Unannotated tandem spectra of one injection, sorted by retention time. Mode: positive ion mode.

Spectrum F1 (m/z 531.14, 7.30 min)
74.55:48 199.05:46 229.13:59 261.03:45 297.47:50 311.85:55 343.06:46 348.32:50 365.03:57 531.15:100

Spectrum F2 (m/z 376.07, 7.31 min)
91.70:33 136.05:43 162.94:32 164.03:49 165.03:33 183.99:100 219.07:47 264.00:51 303.04:38 376.08:63

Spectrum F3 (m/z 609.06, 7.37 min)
184.00:51 204.68:49 208.36:51 276.97:46 429.76:47 498.97:49 528.53:48 606.08:57 606.14:55 609.06:100

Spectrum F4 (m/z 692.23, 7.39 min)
90.55:30 183.99:100 280.99:24 286.96:26 313.06:24 313.13:47 379.16:36 464.15:26 521.96:23 550.23:28

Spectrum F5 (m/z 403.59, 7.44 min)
118.06:47 134.94:48 194.92:50 219.07:47 300.94:47 330.54:49 343.04:100 344.04:54 373.07:52 402.08:47

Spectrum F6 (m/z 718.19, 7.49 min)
145.94:9 149.03:9 183.99:100 194.03:10 339.13:16 388.07:50 389.07:31 389.10:11 394.17:11 575.27:13

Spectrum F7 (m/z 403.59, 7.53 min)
175.07:35 310.03:36 341.02:81 343.03:100 343.05:37 344.04:44 347.12:36 361.37:38 367.07:38 401.06:39

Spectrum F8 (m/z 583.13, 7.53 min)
186.04:52 192.10:45 207.01:43 231.01:44 242.81:54 296.96:47 461.60:52 499.56:44 583.08:51 583.13:100

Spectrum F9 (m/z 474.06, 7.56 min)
109.05:54 175.03:64 202.03:69 238.04:100 271.55:61 354.08:61 361.99:73 415.07:57 430.13:58 474.06:86

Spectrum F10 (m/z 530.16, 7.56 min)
228.13:100 229.13:51 292.77:35 339.93:37 343.52:32 351.08:30 395.09:40 430.12:31 485.13:30 530.16:74

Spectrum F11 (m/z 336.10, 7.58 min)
73.23:5 87.68:5 94.53:4 125.48:5 125.60:4 150.02:6 224.02:100 225.03:14 241.79:5 336.10:16

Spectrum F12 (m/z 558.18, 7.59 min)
183.99:34 190.98:29 256.14:97 266.92:29 346.10:28 411.34:29 411.51:29 484.26:32 513.01:37 558.18:100

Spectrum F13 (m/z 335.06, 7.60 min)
55.47:12 109.06:11 112.94:11 119.53:12 121.26:13 152.04:11 211.93:11 224.03:100 225.03:31 278.07:13

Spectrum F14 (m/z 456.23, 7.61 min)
105.37:21 126.68:19 196.76:19 200.11:100 201.11:30 208.47:17 210.93:20 283.13:78 284.14:70 450.15:18

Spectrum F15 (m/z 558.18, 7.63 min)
124.69:17 170.98:16 189.00:18 217.03:17 256.15:100 257.15:16 344.05:15 436.65:16 487.98:18 558.18:81

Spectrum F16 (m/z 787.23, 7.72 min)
183.99:100 207.90:15 293.15:7 407.13:18 462.06:7 648.40:7 704.59:7 728.18:7 731.15:7 787.23:14

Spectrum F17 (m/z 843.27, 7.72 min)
81.58:30 100.90:22 151.46:25 183.99:100 282.88:21 520.24:21 583.24:31 663.26:20 717.13:20 843.26:45

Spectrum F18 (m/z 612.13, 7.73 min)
148.05:32 186.04:32 252.62:35 258.98:30 304.08:30 333.12:42 335.06:34 336.07:43 385.43:31 612.13:100

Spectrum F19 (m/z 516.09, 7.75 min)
212.15:51 248.02:81 266.01:55 313.06:52 348.56:34 404.01:41 434.79:33 456.10:52 478.37:34 516.09:100

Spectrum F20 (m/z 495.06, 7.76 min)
134.99:39 158.89:43 166.99:79 248.02:58 254.53:49 314.55:41 434.06:48 493.05:100 495.08:61 495.14:39

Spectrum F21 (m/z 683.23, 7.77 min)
91.52:6 144.86:6 183.99:30 346.02:6 353.10:100 354.11:25 594.10:6 665.03:9 679.11:6 680.10:14

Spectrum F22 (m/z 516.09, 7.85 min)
166.99:24 183.99:39 212.98:37 233.80:26 266.02:97 331.06:23 388.01:24 456.10:35 516.09:100 516.18:25

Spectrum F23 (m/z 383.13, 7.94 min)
136.87:41 153.92:47 183.99:100 184.99:41 264.14:55 282.15:45 335.04:41 343.04:57 344.04:48 361.04:45

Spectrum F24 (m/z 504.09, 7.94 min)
85.25:18 133.01:20 163.05:22 196.99:100 252.02:20 417.05:21 429.29:34 476.96:20 502.07:33 504.10:30

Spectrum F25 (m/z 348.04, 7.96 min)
109.48:28 160.95:26 189.95:24 211.22:26 219.07:100 220.08:36 317.00:38 335.00:57 336.00:36 348.03:25

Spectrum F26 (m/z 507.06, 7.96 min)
178.99:40 188.55:37 196.99:100 197.99:51 293.04:39 334.99:74 394.98:56 447.07:51 505.10:51 507.06:37

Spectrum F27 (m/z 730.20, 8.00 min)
110.16:7 183.99:100 184.99:9 293.14:6 361.10:13 363.11:11 421.06:27 422.06:7 667.13:7 730.20:8

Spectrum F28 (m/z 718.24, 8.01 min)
84.90:9 123.12:8 183.99:100 184.99:19 266.05:8 339.13:14 340.14:8 359.09:8 575.23:9 718.24:12

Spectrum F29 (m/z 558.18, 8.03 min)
152.55:7 249.00:6 256.14:89 256.18:22 257.15:17 315.60:6 333.97:6 341.38:6 558.18:100 558.25:10

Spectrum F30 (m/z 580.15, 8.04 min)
181.04:19 206.07:18 223.04:19 294.03:18 335.06:22 430.12:19 460.18:19 478.03:19 520.18:19 580.15:100

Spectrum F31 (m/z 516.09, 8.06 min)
119.00:39 157.05:38 247.54:44 248.01:63 266.02:91 266.05:43 267.04:53 408.13:46 516.04:57 516.09:100

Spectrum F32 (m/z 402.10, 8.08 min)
149.96:40 183.98:49 246.54:35 262.05:40 272.32:36 335.06:100 341.03:36 389.10:38 393.59:35 399.12:47

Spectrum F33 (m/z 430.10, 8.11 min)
193.03:15 238.52:14 279.50:15 335.07:15 348.95:14 362.13:16 377.52:14 384.98:16 428.13:17 430.09:100

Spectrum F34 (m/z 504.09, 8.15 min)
203.23:18 233.99:20 236.02:32 254.02:39 330.01:24 389.07:21 390.00:19 392.02:25 444.10:48 504.10:100

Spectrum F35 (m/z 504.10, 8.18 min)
190.03:34 234.00:37 236.02:47 254.02:49 262.54:22 330.02:24 392.02:26 444.10:87 445.12:25 504.09:100

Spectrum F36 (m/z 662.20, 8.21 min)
97.06:20 136.06:20 175.05:19 205.10:22 251.00:22 491.02:20 519.25:33 521.25:100 522.25:23 659.18:22

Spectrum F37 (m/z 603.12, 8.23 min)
161.89:46 308.06:49 365.00:47 394.11:61 423.61:48 445.23:50 521.14:53 543.12:100 603.10:58 603.18:52

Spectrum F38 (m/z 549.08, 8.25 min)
224.97:50 258.03:42 276.04:67 377.01:38 377.11:49 378.06:37 434.05:43 489.09:58 490.10:37 549.09:100

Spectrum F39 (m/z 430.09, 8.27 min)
151.96:26 158.89:21 183.99:24 231.53:21 257.51:22 275.52:23 283.14:23 318.02:100 319.02:29 430.09:94

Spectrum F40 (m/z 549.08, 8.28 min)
133.04:18 224.98:25 330.05:19 377.02:35 378.05:25 402.09:47 489.08:35 546.15:21 547.14:25 549.08:100

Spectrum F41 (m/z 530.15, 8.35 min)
197.04:42 224.97:45 232.24:42 238.97:38 402.10:35 402.67:46 403.58:43 472.05:38 528.16:35 528.25:100

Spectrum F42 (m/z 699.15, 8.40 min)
67.98:44 93.03:33 183.99:100 185.00:42 288.80:35 336.11:53 364.09:33 560.26:37 564.17:33 699.06:33

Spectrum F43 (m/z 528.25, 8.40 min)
178.98:55 197.61:47 200.11:41 206.97:78 224.97:52 226.01:44 235.54:48 272.13:52 311.15:66 528.26:100

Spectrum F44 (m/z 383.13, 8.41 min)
129.57:32 173.06:32 183.99:100 196.99:31 264.15:32 283.15:38 293.09:28 343.03:71 365.15:38 374.63:32

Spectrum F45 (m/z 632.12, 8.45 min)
148.99:51 198.11:55 233.98:58 380.60:52 388.05:51 403.10:60 442.24:52 570.14:100 576.11:57 629.14:66

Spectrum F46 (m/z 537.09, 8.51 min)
65.95:26 68.23:33 129.08:26 192.97:26 250.03:28 304.97:26 367.32:28 477.09:27 535.07:100 537.08:50

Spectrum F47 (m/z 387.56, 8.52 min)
105.52:43 114.99:53 156.24:53 197.00:46 222.73:48 251.02:49 286.99:42 341.02:100 359.02:44 385.06:77

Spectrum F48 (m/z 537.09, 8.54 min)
128.98:39 133.75:36 174.96:37 212.98:43 259.99:37 285.01:41 365.03:38 438.58:37 535.08:100 537.08:71

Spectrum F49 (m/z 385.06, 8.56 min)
95.04:24 136.87:21 154.89:21 162.93:23 183.99:100 197.02:28 234.39:22 302.81:25 303.04:21 344.03:22

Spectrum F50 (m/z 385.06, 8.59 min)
90.41:36 109.05:34 118.86:36 152.08:34 183.99:100 184.87:36 193.87:38 214.86:38 262.13:41 344.03:47

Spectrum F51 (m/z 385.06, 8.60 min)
99.90:19 121.05:26 124.94:25 136.87:38 183.99:100 198.88:34 226.07:20 274.02:23 311.04:35 338.05:23

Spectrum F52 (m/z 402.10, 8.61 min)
230.52:45 253.53:50 261.03:50 274.02:43 292.04:45 341.02:43 343.03:100 372.56:44 400.19:77 402.10:84

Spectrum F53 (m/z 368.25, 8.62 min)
105.02:13 150.06:13 178.93:15 194.03:13 214.06:13 282.53:12 350.04:13 368.14:14 368.26:100 368.30:14

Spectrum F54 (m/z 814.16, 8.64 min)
183.99:100 184.99:9 203.99:13 430.72:10 553.16:8 757.16:11 759.17:11 812.18:9 812.22:19 814.15:14

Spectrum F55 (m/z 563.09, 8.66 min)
158.90:24 178.99:88 196.99:29 238.98:33 482.16:26 503.11:25 560.13:90 561.12:45 563.10:100 563.17:24

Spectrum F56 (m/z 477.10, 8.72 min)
127.32:14 152.98:16 198.02:13 246.87:14 252.97:15 365.03:61 366.03:19 475.19:22 477.02:13 477.10:100

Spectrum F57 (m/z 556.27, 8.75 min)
272.13:18 283.13:56 284.14:30 290.13:21 300.15:64 301.15:29 386.05:22 446.04:18 447.05:20 556.27:100

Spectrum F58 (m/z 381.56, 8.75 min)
87.40:31 97.95:27 115.03:30 148.54:30 179.90:32 183.98:100 259.54:29 343.03:90 361.04:62 379.13:30

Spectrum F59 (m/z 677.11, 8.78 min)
136.07:41 183.99:41 289.99:40 297.11:59 311.11:100 312.11:53 675.13:53 675.18:49 677.10:96 677.16:44

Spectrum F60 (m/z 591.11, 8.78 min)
83.91:18 100.07:18 198.66:18 430.11:20 470.99:25 476.17:18 477.06:19 479.05:23 589.14:28 591.11:100

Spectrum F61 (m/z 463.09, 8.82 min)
156.97:10 207.01:9 236.86:8 279.02:8 308.56:11 344.04:9 351.02:30 407.05:14 407.05:10 463.09:100

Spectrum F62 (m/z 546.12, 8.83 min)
208.98:28 235.03:24 242.98:27 434.05:37 477.10:50 489.09:35 490.10:44 544.11:51 544.20:27 546.12:100

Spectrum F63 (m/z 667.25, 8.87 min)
115.03:100 183.99:38 184.99:28 351.14:87 352.14:47 353.12:23 369.14:53 664.13:30 665.11:32 667.25:70

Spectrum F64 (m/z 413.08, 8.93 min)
115.61:11 122.98:11 170.93:49 178.94:12 180.56:12 183.99:19 188.93:100 301.00:90 302.00:17 413.07:53

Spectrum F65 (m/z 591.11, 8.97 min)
104.06:9 117.04:10 122.03:9 183.99:9 240.02:10 245.00:9 479.04:14 588.08:10 591.11:100 591.20:17

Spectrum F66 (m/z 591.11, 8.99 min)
126.98:12 205.03:13 252.99:12 341.02:13 366.96:20 391.09:12 423.75:13 479.04:32 591.11:100 591.25:13

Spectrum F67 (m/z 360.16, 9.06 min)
90.93:43 94.90:49 123.03:41 148.05:45 158.89:100 161.02:37 200.96:40 242.80:56 249.07:42 313.07:44

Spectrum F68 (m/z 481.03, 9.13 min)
170.92:22 215.31:19 248.02:22 281.48:19 301.00:35 362.01:21 413.07:100 414.08:49 478.10:27 479.11:31

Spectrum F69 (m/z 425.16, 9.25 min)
121.83:13 153.26:15 192.97:13 208.89:12 253.01:14 290.02:16 332.15:14 412.09:13 423.00:22 425.13:100

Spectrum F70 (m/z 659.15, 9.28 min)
274.00:10 292.00:12 335.04:13 353.03:10 548.06:8 577.17:11 599.14:33 600.14:11 657.15:9 659.12:100

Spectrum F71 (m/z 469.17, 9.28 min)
93.04:10 116.00:9 172.03:16 301.00:10 379.63:10 380.93:9 386.79:9 466.26:11 467.01:9 469.15:100

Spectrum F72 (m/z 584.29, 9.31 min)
228.96:11 283.12:23 284.12:15 297.06:11 300.14:39 311.14:30 312.14:21 313.50:12 328.15:35 584.27:100

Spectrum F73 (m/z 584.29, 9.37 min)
176.99:11 226.83:10 283.11:12 300.13:40 301.13:15 311.12:32 312.13:10 319.13:8 328.14:17 584.24:100

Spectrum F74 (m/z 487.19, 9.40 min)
53.71:15 57.81:17 153.75:18 226.83:23 251.10:16 304.26:15 374.03:16 450.47:15 470.93:19 487.17:100

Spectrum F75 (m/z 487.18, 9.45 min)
150.90:18 233.06:13 259.02:13 282.68:13 321.06:15 333.09:15 441.01:17 485.12:19 487.15:100 487.20:13

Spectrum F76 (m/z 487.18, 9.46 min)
74.35:19 125.96:23 172.98:19 219.06:17 222.78:18 254.97:17 375.12:21 485.15:26 487.04:17 487.14:100

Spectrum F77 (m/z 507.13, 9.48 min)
246.99:22 256.97:23 272.15:23 291.07:29 375.12:23 393.00:39 505.02:41 505.07:52 507.04:45 507.08:100

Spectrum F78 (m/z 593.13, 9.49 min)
210.94:18 212.96:37 213.96:15 479.00:22 481.01:33 531.07:22 533.08:38 534.08:15 591.06:100 593.07:94

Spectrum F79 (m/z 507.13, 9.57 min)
75.36:14 200.05:16 263.50:14 393.01:21 394.00:19 395.01:20 433.00:14 505.06:58 505.14:16 507.08:100

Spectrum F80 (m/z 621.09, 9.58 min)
89.67:67 144.15:65 207.00:66 226.82:100 280.02:61 409.99:54 480.01:56 578.11:62 621.07:87 621.33:65

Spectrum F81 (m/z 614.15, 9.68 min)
168.95:3 238.93:3 283.10:6 311.12:17 312.12:7 502.03:15 503.04:8 612.15:4 612.25:5 614.10:100

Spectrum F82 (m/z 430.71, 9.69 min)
65.67:25 158.88:62 160.89:23 226.83:100 308.42:26 373.11:28 413.15:28 417.07:24 429.11:39 431.02:38

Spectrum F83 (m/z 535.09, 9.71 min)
179.09:53 198.98:49 205.01:61 360.99:48 380.04:50 473.14:100 474.11:58 490.54:50 533.04:55 533.08:71

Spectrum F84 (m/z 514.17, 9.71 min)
63.13:17 109.00:20 125.07:12 159.96:12 180.95:100 181.95:22 254.98:17 256.12:23 510.36:12 512.21:20

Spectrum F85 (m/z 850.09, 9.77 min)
104.05:20 183.97:42 226.82:40 671.12:20 727.06:32 782.07:100 783.07:66 786.09:72 795.05:23 847.11:24

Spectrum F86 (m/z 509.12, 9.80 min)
256.16:23 284.98:22 397.01:29 424.55:22 506.05:23 506.10:23 506.97:24 507.04:32 507.09:34 509.07:100

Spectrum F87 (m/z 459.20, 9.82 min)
90.06:29 199.99:25 206.98:21 320.98:22 412.99:24 457.05:54 457.14:23 459.02:24 459.09:21 459.16:100

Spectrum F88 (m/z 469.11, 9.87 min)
56.80:30 80.43:33 115.99:62 165.58:30 172.01:55 188.91:35 301.04:33 328.98:80 413.10:32 469.06:100

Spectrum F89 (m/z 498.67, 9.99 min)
134.93:24 137.03:19 158.87:100 171.03:18 202.51:24 226.82:47 228.82:18 277.01:18 496.05:20 497.08:17

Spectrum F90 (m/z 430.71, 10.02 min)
69.40:24 76.67:22 136.04:23 158.87:100 226.82:80 360.06:23 396.99:24 429.04:27 429.12:42 431.09:52

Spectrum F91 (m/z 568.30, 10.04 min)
226.82:51 283.10:28 284.13:63 285.13:18 311.11:65 313.14:26 330.14:21 566.01:18 568.23:100 568.30:27

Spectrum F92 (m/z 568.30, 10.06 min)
158.87:18 226.82:86 284.13:35 285.12:30 302.13:14 311.11:43 312.14:39 313.15:16 566.03:17 568.23:100

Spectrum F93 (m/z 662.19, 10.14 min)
226.82:25 286.94:20 299.08:23 351.04:17 365.10:19 581.02:19 586.30:19 659.15:19 660.08:39 662.10:100

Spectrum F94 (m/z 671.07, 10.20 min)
145.01:11 226.82:19 279.93:13 403.06:16 451.64:13 668.25:13 669.02:12 669.14:13 669.26:19 670.98:100

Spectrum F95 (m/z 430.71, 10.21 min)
117.94:55 133.03:56 158.87:100 226.83:45 429.02:100 429.08:75 430.92:48 431.00:58 431.05:51 431.08:74

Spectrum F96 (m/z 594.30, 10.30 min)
61.30:17 116.99:17 264.10:28 283.09:63 311.10:26 338.13:69 591.05:33 591.21:21 592.11:21 594.22:100

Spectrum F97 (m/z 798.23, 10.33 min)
146.90:28 183.97:100 728.09:18 732.06:29 742.10:19 795.06:22 796.06:18 796.15:20 798.05:35 798.13:72

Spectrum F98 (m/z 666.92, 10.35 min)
70.50:15 158.87:18 215.01:17 226.82:26 236.96:16 291.35:21 294.77:19 511.27:17 663.07:100 664.09:60

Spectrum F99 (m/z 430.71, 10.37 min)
117.13:14 145.89:16 158.87:100 226.77:15 226.82:42 227.82:29 429.00:15 429.07:15 431.01:31 431.10:38

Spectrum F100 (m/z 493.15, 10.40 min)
158.88:12 158.93:12 268.99:28 381.06:80 382.07:22 490.12:11 490.95:11 490.99:13 493.00:13 493.12:100

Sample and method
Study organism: Bryozoans and Tunicates
Instrument: maXis
Preparation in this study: Extracted with ethyl acetate and methanol; UPLC-MS/MS on a Bruker maXis qTOF.
Study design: Benthic interaction samples (mostly bryozoans and tunicates) were collected from ARMS plates in Moorea.
Sample: extract: ethyl acetate and methanol; setting: ARMS plates, Moorea, Pacific Ocean; method: UPLC-MS/MS qTOF maXis
Data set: Moorea Interactions 2014 UPLC-MS/MS qTOF Maxis
Repository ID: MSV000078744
